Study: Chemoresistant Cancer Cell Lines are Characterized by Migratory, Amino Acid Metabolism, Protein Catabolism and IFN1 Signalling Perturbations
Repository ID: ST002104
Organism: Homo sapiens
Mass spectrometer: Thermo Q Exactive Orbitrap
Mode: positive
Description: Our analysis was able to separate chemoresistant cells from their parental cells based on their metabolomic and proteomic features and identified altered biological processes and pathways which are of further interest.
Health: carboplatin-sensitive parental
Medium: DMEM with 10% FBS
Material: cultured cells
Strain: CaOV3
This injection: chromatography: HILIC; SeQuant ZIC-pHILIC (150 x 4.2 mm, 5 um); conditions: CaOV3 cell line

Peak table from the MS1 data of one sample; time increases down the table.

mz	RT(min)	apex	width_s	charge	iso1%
380.923	15.01	3.0e6	15	-	-
552.802	15.01	2.4e6	17	-	-
134.045	15.01	2.0e6	9	-	-
606.846	15.01	1.2e6	12	-	-
732.864	15.01	1.2e6	13	-	-
712.857	15.01	1.2e6	37	-	-
462.908	15.01	1.0e6	25	-	-
162.951	15.02	6.4e6	44	-	-
614.950	15.02	2.0e6	11	-	-
550.805	15.02	1.4e6	15	-	-
618.945	15.02	1.4e6	14	-	-
602.852	15.02	1.3e6	22	-	-
484.890	15.02	1.3e6	25	-	-
790.820	15.02	1.1e6	12	-	-
222.972	15.04	5.4e6	42	-	-
220.019	15.04	3.6e6	11	-	-
616.947	15.04	2.9e6	15	-	-
501.031	15.04	2.4e6	15	-	-
558.989	15.04	2.1e6	12	-	-
344.994	15.04	1.7e6	21	-	-
351.213	15.04	1.6e6	14	-	-
384.119	15.04	1.4e6	11	-	-
888.730	15.04	1.3e6	15	-	-
642.972	15.04	1.3e6	12	-	-
670.715	15.04	1.2e6	17	-	-
804.748	15.04	1.1e6	23	-	-
158.045	15.04	1.1e6	9	-	-
640.973	15.04	1.0e6	15	-	-
352.125	15.05	3.5e6	13	-	-
544.980	15.05	2.4e6	11	-	-
147.096	15.05	2.2e6	15	-	-
250.161	15.05	1.5e6	39	-	-
610.760	15.05	1.4e6	18	-	-
130.039	15.05	1.3e6	10	-	-
242.001	15.05	1.1e6	12	-	-
220.910	15.05	1.1e6	32	-	-
169.082	15.05	9.7e5	5	-	-
444.857	15.05	9.5e5	16	-	-
487.022	15.07	3.3e6	11	-	-
320.218	15.07	2.8e6	10	-	-
